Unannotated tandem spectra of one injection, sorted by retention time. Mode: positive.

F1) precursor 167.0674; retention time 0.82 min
[
• 85.0596	93
• 109.0627	297
• 120.0781	625
• 121.0643	124
• 121.0839	87
• 122.0028	78
• 123.1596	42
• 124.0870	116
• 125.0637	222
• 131.0650	99
• 131.0854	129
• 139.0206	87
• 139.1057	77
• 149.0586	228
• 151.0998	104
• 167.0686	1000
]

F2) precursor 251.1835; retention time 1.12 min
[
• 99.0821	486
• 101.0541	253
• 111.0537	454
• 117.0943	1000
• 137.0902	285
• 139.0471	313
• 141.1053	466
• 151.1054	257
• 162.0752	349
• 171.0207	602
• 177.1073	365
• 181.0835	458
• 188.0680	365
• 189.1235	209
• 192.1067	353
• 205.0406	341
• 209.1229	341
• 211.0909	241
• 215.1036	225
• 223.0527	249
• 231.1241	378
• 232.0772	257
• 232.1508	345
• 233.0711	217
• 233.1758	474
• 233.2005	345
• 235.1566	382
• 235.2043	261
]

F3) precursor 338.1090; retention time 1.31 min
[
• 89.0618	92
• 105.0323	108
• 114.0899	317
• 131.0662	122
• 147.0740	90
• 155.1062	111
• 160.1030	135
• 164.0550	80
• 174.0465	113
• 175.0349	135
• 179.0705	110
• 181.0785	103
• 182.1279	97
• 183.0996	481
• 188.0712	185
• 199.1491	95
• 206.0924	299
• 206.1560	117
• 221.1184	92
• 224.0958	193
• 225.1196	86
• 225.1504	81
• 241.0724	111
• 262.1368	126
• 282.1046	82
• 321.2577	92
• 322.1003	143
• 338.1075	1000
]

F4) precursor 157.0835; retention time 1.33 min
[
• 95.0459	37
• 96.0625	22
• 97.0276	55
• 97.0706	71
• 98.9016	38
• 99.0403	52
• 111.0827	44
• 112.0419	22
• 120.9850	72
• 121.1011	86
• 128.1186	67
• 135.9463	53
• 136.9544	35
• 138.9910	59
• 139.0765	200
• 141.0942	73
• 157.0829	1000
]

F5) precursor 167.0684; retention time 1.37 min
[
• 91.0576	140
• 97.0281	140
• 99.0389	56
• 103.0576	193
• 103.9579	123
• 109.0632	75
• 110.1041	118
• 111.0481	193
• 121.0677	107
• 123.0850	137
• 123.8454	53
• 124.0870	91
• 133.0993	134
• 138.0959	134
• 141.0535	123
• 147.9923	139
• 149.0565	137
• 150.0963	139
• 151.0723	107
• 152.0463	110
• 167.0683	1000
]

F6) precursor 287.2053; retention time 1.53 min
[
• 114.0889	79
• 134.0457	33
• 138.0855	36
• 141.0903	40
• 143.1029	79
• 159.0968	35
• 171.1113	66
• 182.1549	322
• 183.1607	46
• 184.1690	55
• 184.2135	42
• 185.1738	38
• 193.0953	43
• 207.0725	43
• 207.1384	55
• 213.1022	44
• 215.1307	35
• 217.0683	41
• 228.1670	113
• 243.1875	45
• 251.1290	45
• 251.2001	34
• 252.1723	36
• 258.0706	54
• 259.0561	51
• 269.2173	47
• 271.2283	37
• 287.2050	1000
]

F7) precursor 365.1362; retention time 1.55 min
[
• 99.0797	67
• 115.0927	59
• 117.0944	119
• 135.0751	59
• 143.1029	53
• 149.0226	87
• 151.0384	76
• 157.1165	95
• 167.0682	364
• 168.0723	132
• 175.1316	81
• 177.0511	52
• 181.0797	105
• 183.0969	140
• 188.0658	90
• 205.0969	156
• 209.0842	66
• 215.0987	53
• 215.1561	59
• 216.9825	54
• 217.0706	52
• 251.1252	69
• 303.0951	58
• 320.1611	61
• 347.3156	61
• 349.2588	289
• 363.1417	251
• 365.1377	1000
]

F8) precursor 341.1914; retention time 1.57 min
[
• 102.0512	54
• 105.0328	148
• 110.0784	63
• 134.0949	63
• 140.0686	61
• 152.0735	63
• 163.0750	372
• 167.0647	65
• 179.0681	71
• 179.1971	52
• 181.0825	828
• 182.0862	165
• 183.0621	57
• 183.0988	1000
• 184.1028	63
• 185.0762	69
• 201.1093	67
• 210.1012	73
• 228.1264	83
• 233.0793	48
• 258.0010	83
• 321.2402	48
• 325.1406	54
• 325.1994	69
• 326.0254	84
• 329.1233	82
• 339.1127	51
• 339.1792	108
]

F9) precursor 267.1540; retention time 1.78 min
[
• 117.0577	60
• 117.0881	43
• 125.0577	55
• 151.0790	42
• 161.0646	44
• 163.1140	61
• 167.1039	39
• 184.1052	42
• 185.0783	57
• 203.1370	40
• 204.1125	67
• 205.0475	56
• 207.1356	44
• 209.1114	44
• 210.1126	50
• 211.0552	40
• 220.0413	56
• 233.1150	76
• 243.0412	51
• 245.0139	37
• 249.1022	37
• 249.1505	76
• 250.1564	70
• 250.1803	59
• 251.1253	42
• 265.0804	50
• 265.1121	61
• 267.1550	1000
]

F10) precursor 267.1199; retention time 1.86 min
[
• 95.0522	34
• 101.0611	38
• 106.9794	41
• 107.0703	51
• 125.0911	36
• 125.1330	35
• 172.1289	46
• 184.9908	39
• 185.0910	53
• 202.0816	54
• 207.1660	64
• 208.0962	44
• 209.0778	43
• 213.1413	47
• 225.1413	41
• 231.1337	36
• 232.1011	39
• 237.1283	35
• 249.0843	47
• 249.1122	36
• 249.1501	40
• 250.1456	56
• 251.0901	50
• 251.1137	39
• 251.1562	45
• 251.1843	74
• 257.1083	64
• 267.1200	1000
]

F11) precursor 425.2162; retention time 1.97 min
[
• 123.0422	142
• 139.0389	450
• 140.0445	58
• 147.0422	44
• 163.0383	22
• 165.0536	130
• 166.0572	26
• 169.0468	22
• 179.0719	28
• 189.0523	26
• 207.0648	87
• 208.0659	22
• 223.0940	564
• 224.0970	77
• 225.1093	423
• 226.1110	54
• 227.0888	36
• 249.0775	30
• 273.0691	23
• 274.0819	23
• 291.0851	1000
• 292.0884	217
• 293.0934	49
]

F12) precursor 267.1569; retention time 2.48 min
[
• 97.0285	35
• 111.0773	49
• 133.0996	62
• 143.0907	50
• 161.0653	34
• 171.0756	48
• 173.0972	42
• 175.1148	53
• 187.0776	36
• 187.0885	38
• 189.1290	61
• 191.1412	40
• 203.1051	46
• 203.1408	37
• 207.1002	43
• 209.1165	132
• 211.0334	38
• 223.1317	60
• 231.1321	94
• 233.1163	46
• 249.0351	38
• 249.1129	391
• 249.1485	160
• 251.0885	37
• 251.1277	71
• 251.1836	55
• 265.1406	42
• 267.1548	1000
]

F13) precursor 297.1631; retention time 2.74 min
[
• 99.0433	35
• 107.0489	78
• 121.0620	27
• 123.0790	27
• 131.0507	37
• 133.0652	158
• 145.0644	31
• 149.0593	44
• 151.0760	45
• 169.1056	31
• 177.0927	31
• 181.1183	38
• 189.1224	30
• 199.0768	91
• 211.0750	154
• 223.0705	38
• 225.0897	60
• 237.0868	95
• 267.1355	29
• 268.1384	30
• 277.1191	45
• 278.1255	30
• 279.1380	260
• 280.1343	73
• 281.1390	53
• 295.1177	53
• 295.1491	142
• 297.1666	1000
]

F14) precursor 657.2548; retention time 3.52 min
[
• 133.0858	31
• 181.0489	1000
• 182.0533	61
• 184.0740	367
• 185.0802	39
• 186.0756	32
• 199.0607	89
• 209.0787	42
• 249.0944	37
• 267.1599	38
• 269.1326	30
• 271.0859	29
• 275.0683	29
• 283.0822	28
• 295.1295	35
• 309.2110	32
• 313.1985	31
• 324.1877	27
• 325.0905	83
• 333.1685	28
• 335.1821	74
• 343.1034	408
• 344.1039	44
• 351.1771	38
• 351.2069	43
• 365.1935	28
• 539.2721	34
• 655.3589	88
]

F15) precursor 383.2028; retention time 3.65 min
[
• 95.0502	141
• 95.0826	135
• 99.0418	267
• 123.0416	301
• 123.0757	170
• 151.1154	152
• 155.1061	134
• 163.0786	175
• 165.0893	165
• 183.1014	513
• 184.0720	368
• 199.0810	133
• 205.1196	198
• 207.0976	156
• 249.1450	135
• 265.1422	234
• 267.0856	138
• 267.1164	154
• 329.2112	133
• 347.1785	156
• 349.1944	165
• 351.2138	174
• 365.2032	250
• 365.2289	202
• 367.2573	210
• 381.1839	682
• 381.2242	781
• 383.2021	1000
]

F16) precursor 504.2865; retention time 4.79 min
[
• 123.0796	246
• 137.0957	242
• 149.1355	219
• 161.0981	336
• 165.0890	293
• 165.1237	241
• 174.1374	220
• 181.1213	345
• 225.1068	340
• 227.1281	977
• 227.1572	230
• 245.1395	742
• 259.1582	389
• 263.1636	272
• 299.1486	296
• 467.2674	757
• 469.2430	1000
• 469.3162	325
• 471.2575	276
• 485.2757	354
• 486.2792	219
• 487.2701	369
• 487.3367	320
• 488.3101	211
• 501.2477	231
• 501.2858	305
• 502.2887	328
• 502.3287	400
]

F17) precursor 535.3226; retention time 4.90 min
[
• 99.0417	40
• 104.1057	102
• 167.1019	37
• 177.0530	60
• 184.0729	594
• 203.1275	40
• 227.1253	55
• 245.1413	57
• 249.1441	61
• 251.1268	55
• 319.1513	57
• 335.1812	70
• 363.2121	35
• 419.2396	143
• 420.2434	59
• 433.2541	48
• 477.2837	58
• 478.2881	55
• 500.3109	76
• 501.3188	37
• 517.3135	52
• 518.3234	493
• 519.3240	156
• 520.3243	43
• 532.3651	39
• 533.3041	458
• 533.3741	68
• 535.3234	1000
]

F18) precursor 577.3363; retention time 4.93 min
[
• 133.0835	80
• 143.1076	135
• 163.0714	89
• 169.1219	70
• 191.1073	68
• 209.1536	73
• 213.1142	192
• 227.1313	142
• 231.1246	69
• 265.1390	85
• 363.2187	88
• 373.2217	79
• 385.2184	80
• 401.2162	79
• 419.2363	110
• 425.2529	105
• 463.2645	161
• 521.3121	93
• 541.2925	79
• 543.2858	132
• 543.3181	142
• 557.3349	78
• 559.3398	68
• 559.3683	71
• 560.3483	91
• 561.3732	73
• 575.3178	519
• 577.3353	1000
]

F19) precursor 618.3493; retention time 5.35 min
[
• 125.0939	96
• 153.0922	71
• 171.0994	98
• 189.1118	209
• 227.1278	621
• 228.1310	117
• 245.1388	97
• 355.2098	68
• 383.2055	55
• 395.2103	109
• 397.2241	210
• 413.2172	668
• 414.2208	194
• 415.2360	170
• 416.2446	60
• 427.2333	60
• 455.2273	58
• 567.3573	55
• 583.3126	1000
• 584.3172	264
• 585.3380	68
• 597.3253	55
• 598.3362	61
• 599.3511	73
• 601.3244	144
• 603.3422	54
• 616.3515	71
• 618.3500	287
]

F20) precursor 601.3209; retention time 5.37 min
[
• 107.0851	60
• 123.0790	86
• 125.0969	63
• 143.1062	62
• 153.0909	68
• 171.1008	78
• 189.1128	193
• 213.1090	89
• 225.1089	67
• 227.1258	625
• 228.1299	70
• 230.2461	131
• 395.2072	103
• 397.2187	259
• 409.2189	90
• 410.2205	71
• 413.2180	390
• 414.2218	148
• 415.2317	148
• 565.3007	99
• 567.3151	87
• 569.3349	73
• 583.3144	613
• 584.3192	199
• 585.3197	104
• 585.3635	98
• 598.3276	1000
• 599.3262	406
]

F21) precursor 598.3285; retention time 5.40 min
[
• 143.1055	50
• 189.1093	62
• 191.1053	77
• 211.0942	92
• 227.1288	171
• 230.2509	70
• 239.1272	43
• 267.1572	53
• 311.1280	62
• 359.2392	40
• 387.2404	60
• 391.2875	45
• 395.2070	93
• 397.2150	54
• 409.2175	371
• 410.2279	85
• 413.2159	144
• 437.2125	161
• 438.2137	40
• 543.3685	61
• 561.3615	65
• 565.2986	82
• 577.3765	62
• 583.3127	122
• 584.3165	46
• 595.3434	325
• 596.3509	197
• 598.3288	1000
]

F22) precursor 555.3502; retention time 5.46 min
[
• 93.0685	360
• 125.0934	520
• 127.0783	323
• 143.1071	1000
• 171.1008	319
• 175.1098	358
• 183.0991	351
• 183.1347	332
• 189.1070	448
• 227.1284	759
• 227.1638	393
• 233.1540	352
• 245.1411	544
• 267.1594	361
• 289.1829	398
• 291.1968	374
• 295.2236	436
• 383.2436	387
• 519.3362	532
• 521.3477	427
• 523.3698	462
• 535.3288	683
• 537.3402	640
• 538.3478	416
• 539.3551	875
• 541.3072	508
• 553.3328	965
• 555.3470	841
]

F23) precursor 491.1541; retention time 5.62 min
[
• 105.0328	138
• 123.0844	58
• 127.1110	37
• 149.0601	241
• 150.0617	58
• 151.1096	41
• 160.9911	92
• 167.1035	40
• 173.1322	61
• 179.0023	53
• 249.0412	56
• 267.0493	35
• 285.0518	42
• 334.0945	1000
• 335.0964	150
• 371.0797	71
• 389.0866	50
• 390.0869	50
• 439.3527	59
• 453.3336	41
• 455.3458	49
• 471.2904	35
• 473.2643	35
• 475.1068	375
• 475.3122	47
• 476.1066	93
• 489.2775	94
• 489.3071	72
]

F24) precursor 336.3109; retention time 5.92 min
[
• 89.0576	38
• 109.1003	29
• 115.0826	31
• 117.0910	37
• 133.0826	160
• 134.0869	27
• 147.1167	47
• 151.0961	540
• 152.0787	28
• 153.1613	33
• 157.1151	30
• 161.1314	31
• 169.2090	31
• 175.1088	41
• 176.0744	28
• 197.1157	52
• 202.1539	27
• 225.0386	27
• 229.1012	31
• 233.1330	33
• 255.1743	38
• 257.2474	41
• 294.2505	28
• 317.2044	39
• 317.2401	37
• 319.1821	27
• 319.2849	1000
• 320.2861	344
]

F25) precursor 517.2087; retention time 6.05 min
[
• 104.1055	47
• 105.0327	80
• 111.0805	72
• 125.0955	59
• 127.0709	54
• 131.0887	62
• 149.0593	1000
• 150.0608	55
• 151.1129	48
• 184.0702	51
• 193.0864	190
• 211.1346	45
• 217.1454	108
• 281.2043	45
• 307.1157	111
• 308.1146	45
• 351.1401	71
• 363.3080	91
• 373.1833	83
• 380.3369	102
• 407.3411	56
• 421.2097	47
• 463.3368	69
• 481.3114	50
• 497.3131	71
• 497.3508	62
• 515.2884	73
• 515.3542	55
]

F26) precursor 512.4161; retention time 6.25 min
[
• 133.0855	87
• 177.1145	27
• 257.2536	28
• 301.2674	43
• 327.1986	35
• 429.3188	1000
• 430.3209	703
• 431.3228	134
• 495.3876	394
• 496.3917	97
• 497.3928	25
• 510.3009	21
• 512.4153	359
]

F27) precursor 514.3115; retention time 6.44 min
[
• 89.0606	143
• 99.0426	94
• 123.0770	76
• 133.0863	314
• 177.1113	282
• 227.1227	70
• 227.1991	188
• 245.1355	117
• 283.1740	64
• 357.2417	80
• 454.8268	220
• 455.3326	130
• 455.8275	69
• 456.3194	73
• 457.3083	167
• 457.8059	118
• 463.3419	145
• 463.8442	141
• 464.3433	94
• 465.8188	406
• 466.3235	232
• 466.8294	111
• 468.2980	1000
• 468.7958	196
• 481.2613	70
• 481.3549	104
• 495.3908	65
• 511.3513	77
]

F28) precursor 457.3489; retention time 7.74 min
[
• 85.0985	5
• 89.0590	22
• 97.0662	7
• 107.0725	7
• 117.0912	5
• 124.9993	17
• 133.0858	23
• 151.0565	6
• 151.0960	55
• 151.1466	7
• 195.0776	9
• 201.1453	6
• 213.0493	7
• 217.0951	7
• 239.1097	9
• 283.1344	7
• 313.2728	9
• 313.3098	5
• 333.1787	6
• 336.1647	21
• 375.3461	132
• 376.3514	29
• 377.3615	6
• 455.2455	14
• 455.3346	20
• 457.3487	1000
]

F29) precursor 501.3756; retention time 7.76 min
[
• 89.0603	66
• 98.9810	25
• 107.0706	31
• 111.1151	25
• 117.0864	31
• 124.9987	50
• 133.0853	131
• 134.0869	26
• 169.0214	25
• 169.1911	22
• 177.1127	92
• 195.1216	68
• 213.0506	26
• 309.2018	25
• 309.2795	41
• 325.2655	28
• 357.2234	24
• 380.1966	32
• 419.3744	496
• 420.3757	201
• 421.3796	22
• 463.2550	24
• 483.3802	24
• 492.3206	28
• 499.2668	414
• 499.3415	48
• 499.3764	75
• 501.3761	1000
]

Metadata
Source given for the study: Homo sapiens
Acquired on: maXis
Preparation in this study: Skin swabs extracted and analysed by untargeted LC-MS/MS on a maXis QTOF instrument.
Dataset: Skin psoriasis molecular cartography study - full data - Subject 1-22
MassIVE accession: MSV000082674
